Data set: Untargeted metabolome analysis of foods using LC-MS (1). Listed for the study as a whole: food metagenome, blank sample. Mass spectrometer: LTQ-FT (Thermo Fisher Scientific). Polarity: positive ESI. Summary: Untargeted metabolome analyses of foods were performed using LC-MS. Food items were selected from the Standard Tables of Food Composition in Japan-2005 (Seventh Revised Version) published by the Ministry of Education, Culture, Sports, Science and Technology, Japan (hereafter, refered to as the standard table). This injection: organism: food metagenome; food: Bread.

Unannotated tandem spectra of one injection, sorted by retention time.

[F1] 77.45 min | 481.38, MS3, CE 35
463.4211  100
445.3831  83
427.4750  35
371.3932  44
353.3246  24
317.3522  27
315.5364  27
257.1453  11
245.3946  19
211.0596  11

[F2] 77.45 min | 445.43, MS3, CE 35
371.4243  67
353.3851  52
343.3331  100
337.4127  56
293.2764  29
227.3725  46
224.9967  25
223.3491  41
215.2221  31
209.1504  77

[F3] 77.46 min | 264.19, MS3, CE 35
246.2558  100
191.7941  12
190.4268  11
166.0838  17
151.9678  7
151.2841  12
135.1878  11
128.1556  19
112.9155  7
95.1213  19

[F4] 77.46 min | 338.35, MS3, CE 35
320.2214  44
264.1859  83
246.3144  100
244.3571  27
212.2838  37
192.1215  40
178.2424  22
148.1512  25
128.9681  37
123.1035  22

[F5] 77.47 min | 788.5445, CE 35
603.6434  100
312.0326  4

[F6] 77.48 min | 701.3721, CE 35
684.2391  4
683.1183  7
619.5545  2
540.4792  21
539.4070  100

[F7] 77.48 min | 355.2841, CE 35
338.3317  100
337.3501  20
299.1819  5
282.3088  19
266.2763  19
265.2292  6
264.2035  67
263.2650  34
246.2979  23
245.2640  7

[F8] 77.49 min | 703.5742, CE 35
687.4851  100
686.4588  60
628.4580  11
625.3568  8
624.6354  8
617.6268  21
544.2170  19
542.9955  8
440.8229  12
435.2555  11

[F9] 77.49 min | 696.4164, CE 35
617.6273  100
537.0507  8
536.4288  18
521.2984  3
359.7880  3
359.1570  11
356.0516  3

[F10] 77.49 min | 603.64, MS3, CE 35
547.5884  12
434.9883  16
341.5187  28
319.2502  23
267.1591  24
265.2558  100
263.2010  30
246.8633  18
245.3074  12
219.0037  13

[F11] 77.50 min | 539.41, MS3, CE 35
521.3027  19
441.1403  2
384.2587  11
378.4023  24
377.4678  100
258.8283  4
228.5599  4
202.8847  5
184.8514  3

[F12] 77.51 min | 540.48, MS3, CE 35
378.0948  24
341.2516  16
259.3234  12
254.8202  100
196.0410  9
185.1283  9

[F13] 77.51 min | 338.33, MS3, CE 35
320.2055  75
308.0623  10
292.2533  18
264.2653  56
263.3602  20
246.3734  100
245.3682  19
225.1691  13
133.0091  13
129.0445  15

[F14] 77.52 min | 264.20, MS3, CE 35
246.2629  100
177.1530  6
176.3675  2
166.2381  3
165.3501  4
164.1545  9
162.8326  2
152.0821  5
151.0000  3
137.1889  2

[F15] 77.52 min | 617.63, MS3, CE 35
537.0563  40
536.4435  100
455.4006  2
440.2636  3
378.8989  2
359.3052  83
278.1476  3

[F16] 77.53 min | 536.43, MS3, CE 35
499.3173  9
455.3455  40
404.9791  10
396.2145  6
379.2161  9
378.5917  5
291.5838  5
278.7951  28
278.1497  100
239.1199  13

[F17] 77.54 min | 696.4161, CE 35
679.1003  5
678.4503  18
664.4744  4
661.2900  21
516.8777  49
516.0928  16
499.4188  18
355.1896  100
337.2541  28
263.2599  11

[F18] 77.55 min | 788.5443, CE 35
771.2049  2
603.5123  100

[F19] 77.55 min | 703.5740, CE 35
687.4116  9
686.3586  100
661.5991  16
601.3926  53
543.2995  12
463.5443  92
243.2051  11

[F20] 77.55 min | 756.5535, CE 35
737.8557  19
718.3105  89
702.2780  17
684.5500  16
615.5659  35
573.5279  26
500.2509  100
496.5349  12
478.2842  25
321.2180  31

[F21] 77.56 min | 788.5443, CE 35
772.2805  5
691.7213  2
604.6559  100
603.5908  55

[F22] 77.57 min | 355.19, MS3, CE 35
337.4487  80
283.1843  5
281.0795  14
265.1323  11
263.0937  100
245.3288  9
192.9363  4
188.8530  7
165.2392  12
122.9841  5

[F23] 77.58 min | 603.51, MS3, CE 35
529.4096  24
321.5175  33
319.2635  62
267.1782  72
265.2858  100
263.1982  44
247.2904  48
243.1457  23
234.9844  32
233.2697  28

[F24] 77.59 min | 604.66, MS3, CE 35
548.6605  15
530.6824  30
319.2143  33
302.8171  31
268.2442  15
266.5385  14
265.4368  27
264.2544  85
263.2244  100
249.3877  12

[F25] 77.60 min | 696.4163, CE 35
678.9839  9
678.2943  20
661.4507  12
636.4454  8
517.0338  33
516.2070  13
499.2842  24
355.1450  100
337.2223  26
263.1543  11

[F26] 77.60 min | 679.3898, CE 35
661.3416  100
660.4673  37
620.5557  37
604.5169  16
575.7147  16
571.3167  39
521.8104  35
453.6600  10
367.2072  23
365.2869  12

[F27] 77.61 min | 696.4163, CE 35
678.5789  79
660.6451  28
637.5073  39
636.5521  59
516.5874  31
500.4597  41
499.0679  28
366.3531  25
356.1753  65
355.2166  100

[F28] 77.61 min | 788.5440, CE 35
771.2744  2
603.6713  100
603.0521  7

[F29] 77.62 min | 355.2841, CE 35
337.2441  100
319.1639  3
314.0744  5
281.1669  19
265.1804  19
263.2176  86
247.1408  5
245.2231  30
191.0841  3
189.1004  2

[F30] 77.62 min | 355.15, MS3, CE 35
337.3293  32
265.3582  41
263.2458  100

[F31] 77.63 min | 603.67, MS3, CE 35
445.2703  12
341.1602  21
339.6394  63
319.6709  57
301.4973  65
265.1801  40
263.1970  100
262.0988  25
258.7825  22
249.1303  36

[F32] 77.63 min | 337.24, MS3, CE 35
277.2007  33
263.2628  53
245.2531  100
243.1002  18
213.1502  40
162.8953  20
161.1500  24
140.6221  27
124.9728  39
122.9747  47

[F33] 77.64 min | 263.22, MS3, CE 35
245.1643  100
178.9445  6
175.1561  7
165.0200  8
163.0731  4
161.0878  7
151.2165  7
149.0711  12
137.0373  3
121.0888  5

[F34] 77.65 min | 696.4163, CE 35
678.7015  27
664.4551  7
661.1441  15
516.9807  52
516.0469  12
499.2632  22
355.0973  100
337.2880  24
263.1827  20
245.1678  7

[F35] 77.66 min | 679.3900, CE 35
660.9731  100
619.3816  18
614.2590  79
551.5473  73
538.7285  54
423.3455  12
355.2537  32

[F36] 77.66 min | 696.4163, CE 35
687.2757  26
679.6778  100
678.5074  61
662.3053  29
636.4316  37
516.8259  65
500.4108  24
355.9695  81
355.0989  89
337.1246  33

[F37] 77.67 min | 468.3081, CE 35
450.3293  100
184.0801  88

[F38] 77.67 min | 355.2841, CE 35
337.3376  100
319.3424  3
281.1156  17
265.1627  19
263.1595  62
247.2235  3
245.2950  24
225.0671  3
165.0844  2

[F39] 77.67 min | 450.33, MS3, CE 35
391.3461  100
180.9113  2
163.1148  3

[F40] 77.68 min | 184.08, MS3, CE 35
125.0363  14
86.0383  100
60.0506  5

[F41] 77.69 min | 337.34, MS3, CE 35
319.2915  100
301.3618  14
281.2410  10
263.2642  32
261.2871  15
245.3005  22
211.2037  18
183.1330  17
181.1214  34
143.1170  9

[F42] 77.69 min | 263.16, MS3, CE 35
245.1981  100
177.0579  4
175.2986  3
165.1827  6
161.3594  3
149.1625  3
137.1129  4
134.7064  7
108.9737  3
94.6655  4

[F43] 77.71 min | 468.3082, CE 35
450.3929  91
441.8236  2
184.0319  100

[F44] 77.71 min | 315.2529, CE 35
297.1457  100
279.1709  40
186.9850  4
168.9913  3

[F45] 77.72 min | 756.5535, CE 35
737.4305  44
731.1855  42
720.4239  100
693.3301  34
667.1436  42
615.5186  67
573.9757  68
376.4575  57
313.1283  49
257.1460  67

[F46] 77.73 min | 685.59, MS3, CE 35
667.6680  16
626.4011  100
624.3997  12
503.1327  3
502.4670  45
491.2921  8
429.3337  9
264.4182  12
256.3894  10

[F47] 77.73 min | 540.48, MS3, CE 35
378.3137  100

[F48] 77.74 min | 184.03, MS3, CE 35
165.9613  4
124.9778  35
86.0117  100
59.9821  7

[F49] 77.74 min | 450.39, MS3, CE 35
391.2787  100
255.1300  4
210.9576  3
162.9676  5

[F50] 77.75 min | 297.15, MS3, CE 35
279.1638  100
261.1753  5

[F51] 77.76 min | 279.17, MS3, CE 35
261.2815  100
243.2851  37
233.1996  10
209.1231  9
195.1750  12
167.1365  8
165.0991  13
163.0210  8
149.1071  11
132.9790  11

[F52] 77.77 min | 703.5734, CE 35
686.1624  2
685.4790  100
666.3970  3
541.4132  15
540.5454  41
539.4654  15
251.0710  2

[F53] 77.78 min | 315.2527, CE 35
297.1637  100
279.2684  44
186.9444  5
169.1050  3

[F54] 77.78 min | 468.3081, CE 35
450.4389  100
184.0824  90

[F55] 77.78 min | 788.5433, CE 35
771.3050  2
691.0613  2
604.6129  100
603.5253  36

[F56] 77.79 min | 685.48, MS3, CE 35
644.0893  3
626.4477  100
551.9673  8
502.5663  38
264.4971  18

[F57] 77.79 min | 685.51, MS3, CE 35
667.6656  17
626.5179  100
502.3956  48
405.3763  13
264.2581  18

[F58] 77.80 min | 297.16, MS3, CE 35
279.2311  100
261.2189  5

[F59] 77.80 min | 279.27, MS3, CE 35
261.3492  100
243.2449  87
233.2282  15
223.1649  29
209.1759  18
167.2431  14
165.1249  18
151.1353  21
133.0620  21
94.9657  17

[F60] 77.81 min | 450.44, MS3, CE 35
432.1326  2
391.2385  100
255.1933  5

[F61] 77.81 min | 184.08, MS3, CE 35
165.9880  8
124.9418  51
86.0361  100
59.9165  4

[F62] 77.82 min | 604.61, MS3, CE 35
341.6308  69
326.4986  29
322.2083  22
321.1617  30
320.4446  32
302.4851  26
265.2246  100
264.3215  30
263.2017  36
175.9544  24

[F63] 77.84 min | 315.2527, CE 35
297.2440  100
279.2282  41
187.0242  5

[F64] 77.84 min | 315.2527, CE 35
298.2144  100
280.2845  46
256.1623  3
189.8619  3
187.9209  4
187.0423  3
170.0379  6

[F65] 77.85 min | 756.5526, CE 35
720.1548  31
671.3452  19
656.6440  66
620.6246  19
615.8693  24
605.0268  55
547.3174  26
500.5237  100
478.5637  22
423.1343  31

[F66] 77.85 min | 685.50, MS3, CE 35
667.1718  20
626.5015  100
513.1562  21
502.4919  15
278.2607  12

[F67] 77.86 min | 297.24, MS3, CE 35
279.1945  100
261.1705  5

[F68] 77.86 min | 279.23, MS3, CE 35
261.2901  100
243.2543  25
233.2722  13
223.1248  10
209.1953  10
165.1104  15
159.1485  11
151.0203  10
121.0393  11
109.0393  10

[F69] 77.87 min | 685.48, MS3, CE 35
626.2523  100
258.5403  7

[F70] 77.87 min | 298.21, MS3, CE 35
280.2255  100
263.4408  2
262.4035  4
252.3418  5
251.1962  2
244.5093  13
226.1802  2
134.0521  4

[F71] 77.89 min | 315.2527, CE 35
298.1673  100
280.2751  41
188.0716  4
186.9486  3
170.0542  3

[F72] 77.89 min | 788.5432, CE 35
771.5833  2
690.4698  2
604.5374  100
603.5556  69

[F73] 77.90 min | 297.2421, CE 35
279.1818  100
261.2870  5
243.2207  2

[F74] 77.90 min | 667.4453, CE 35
649.5931  3
353.2519  100
223.1345  13

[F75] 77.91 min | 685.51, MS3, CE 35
662.3234  20
626.2767  100
502.5530  23

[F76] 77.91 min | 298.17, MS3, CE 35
280.3517  100
279.2232  3
262.3919  4
257.1330  3
210.2579  2

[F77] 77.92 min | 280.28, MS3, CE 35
262.2597  100
220.1454  20
210.0302  12
174.2066  15
166.2851  27
163.8225  38
151.0805  15
149.0252  25
134.2327  19
133.2169  17

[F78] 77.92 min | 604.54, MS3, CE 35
547.8167  35
341.5817  14
319.2620  18
284.8698  100
266.1357  33
265.3749  38
247.3263  24

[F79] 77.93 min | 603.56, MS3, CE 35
337.5807  50
323.5490  51
267.1350  54
262.9486  100
203.5350  49

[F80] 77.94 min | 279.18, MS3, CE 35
261.2006  100
243.1505  37
233.0499  9
209.1478  8
181.0058  7
165.0983  15
163.1171  15
150.9792  8
149.0865  19
147.0749  11

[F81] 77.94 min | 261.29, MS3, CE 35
243.3030  100
217.3251  6
214.9494  6
163.2489  14
148.9914  23
147.0812  25
145.0224  14
137.2617  8
91.0463  7
84.8880  5

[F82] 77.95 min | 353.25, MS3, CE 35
335.3154  8
240.8132  15
223.0880  100

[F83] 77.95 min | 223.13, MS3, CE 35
176.9361  100
175.0547  37
159.3228  42
148.9493  76
132.9025  28
118.8636  44
110.7341  46
104.9419  56
87.6024  83
56.9645  42

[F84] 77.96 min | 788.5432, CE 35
603.4661  100

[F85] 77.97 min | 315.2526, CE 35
298.1613  100
280.2128  33
188.0493  2

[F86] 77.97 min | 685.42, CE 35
371.3035  100
370.2355  17
369.2010  17

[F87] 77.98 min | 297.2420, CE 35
279.1856  100
261.1801  5

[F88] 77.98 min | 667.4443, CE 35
649.5506  3
354.3161  2
353.2423  100
335.2335  3
240.7897  4
223.0998  12

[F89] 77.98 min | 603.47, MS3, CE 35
529.6971  73
389.4021  46
341.2101  49
339.5029  33
319.4085  32
301.2770  74
266.9179  26
265.2725  78
263.2279  100
247.3370  96

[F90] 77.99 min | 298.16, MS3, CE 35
280.3478  100
279.5530  3
262.2945  10
234.1562  3
192.2206  2

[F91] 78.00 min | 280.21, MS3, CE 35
262.0467  71
244.2610  100
210.2392  20
206.3843  14
202.3681  16
177.8679  23
167.9187  15
163.0846  13
151.9678  12
148.2931  23

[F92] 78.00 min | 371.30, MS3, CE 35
353.3359  16
270.1678  16
269.0718  29
256.9760  20
255.1241  13
242.0523  66
240.9755  100
199.0482  41
184.9685  67
170.8755  47

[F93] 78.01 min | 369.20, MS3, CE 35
351.2167  86
332.8700  7
256.6652  16
239.0903  100
237.1370  16

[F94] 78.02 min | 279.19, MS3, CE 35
261.1729  100
243.1756  38
233.2913  8
179.1073  8
167.0972  9
165.1158  14
163.0239  11
149.0566  13
147.0939  9
137.0171  7

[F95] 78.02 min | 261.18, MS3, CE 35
243.2550  100
218.9987  3
191.1178  5
176.9434  6
163.1288  6
159.2318  3
155.0698  4
132.9469  4
110.8153  4
95.2582  3

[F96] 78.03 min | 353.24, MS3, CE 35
335.2838  8
240.8124  15
223.1016  100

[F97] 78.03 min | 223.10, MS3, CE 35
181.2959  37
176.9383  69
174.9353  45
149.0053  97
146.8005  36
135.0579  79
133.1567  55
124.9175  84
118.8813  100
106.9988  50

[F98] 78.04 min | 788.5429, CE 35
603.5515  100

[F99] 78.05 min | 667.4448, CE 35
649.5342  2
353.3457  100
335.3580  4
223.1709  10

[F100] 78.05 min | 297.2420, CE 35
279.2535  100
261.2448  5
163.0966  3

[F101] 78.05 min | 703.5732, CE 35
687.5513  72
686.4072  100
660.9092  6
591.3929  5
588.3725  9
537.6681  6
416.2834  5
391.3456  14
340.3863  5
337.1324  7

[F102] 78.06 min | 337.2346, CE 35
319.3199  100
318.3172  27
299.0740  9
294.3294  19
279.2325  25
267.1900  19
261.2980  17
207.1264  33
180.9957  17
153.0662  24

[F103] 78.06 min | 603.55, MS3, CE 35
529.5639  45
493.5458  23
341.4857  28
339.3687  73
319.2968  57
265.2939  70
263.1635  100
247.3799  50
245.4190  59
241.1653  20

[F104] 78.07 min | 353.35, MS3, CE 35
335.3456  8
240.8858  11
223.1254  100

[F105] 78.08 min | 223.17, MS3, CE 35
177.1755  42
175.2183  54
150.9364  40
144.7242  27
137.0621  52
132.8677  52
120.9105  65
109.1404  64
97.0332  100
94.8409  29

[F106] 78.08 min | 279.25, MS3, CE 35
261.2757  100
243.2970  37
233.1873  5
181.1549  6
172.9663  6
167.0938  5
165.1216  17
163.1238  14
151.1342  7
149.0847  11

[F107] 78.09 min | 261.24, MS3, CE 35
243.1966  100
186.9516  11
179.1356  10
175.2626  14
173.2857  21
161.2076  24
159.1960  13
147.2037  10
119.0848  23
112.9039  11

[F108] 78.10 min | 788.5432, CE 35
603.5170  100

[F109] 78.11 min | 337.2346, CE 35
319.3616  100
316.0547  14
279.3223  11
277.2902  11
262.2388  13
225.0484  9
223.2231  10
181.0911  11
163.0261  16
153.0112  21

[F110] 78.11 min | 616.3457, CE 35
598.1832  100
580.3265  33
579.5995  6
562.2403  3
532.2543  72
313.2220  11
304.2443  24
286.1024  28
267.9120  6
220.0251  19

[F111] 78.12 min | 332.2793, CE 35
314.6550  100
312.3735  26
254.8394  11
127.3663  13

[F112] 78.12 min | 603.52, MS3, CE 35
529.6600  43
511.6200  29
319.3819  95
267.2580  27
265.3278  100
263.1794  31
249.2499  17
247.1114  74
245.1945  34
185.1228  19

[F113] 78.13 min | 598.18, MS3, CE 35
580.1843  100
562.4005  11
532.2421  73
514.4565  8
497.4089  9
438.4431  6
313.3666  11
286.0675  20
267.7055  7
220.0253  21

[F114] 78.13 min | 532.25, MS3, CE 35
514.5289  21
313.3677  47
220.0844  100

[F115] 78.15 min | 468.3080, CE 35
450.3848  100
184.0191  92

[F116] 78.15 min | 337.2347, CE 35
319.2567  100
293.9561  27
279.2230  55
277.3209  28
263.2307  44
261.1899  18
245.2417  22
235.0304  16
207.0146  33
181.0569  30

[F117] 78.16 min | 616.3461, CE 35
598.2343  100
580.1483  32
562.2579  9
532.1488  56
514.3489  4
313.3367  11
304.0295  33
286.0190  22
268.1147  10
220.0753  18

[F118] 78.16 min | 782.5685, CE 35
747.6177  84
746.4789  100
739.0421  32
658.3913  28
649.6443  38
624.9247  39
600.2819  41
500.3389  55
450.1371  64
263.0983  52
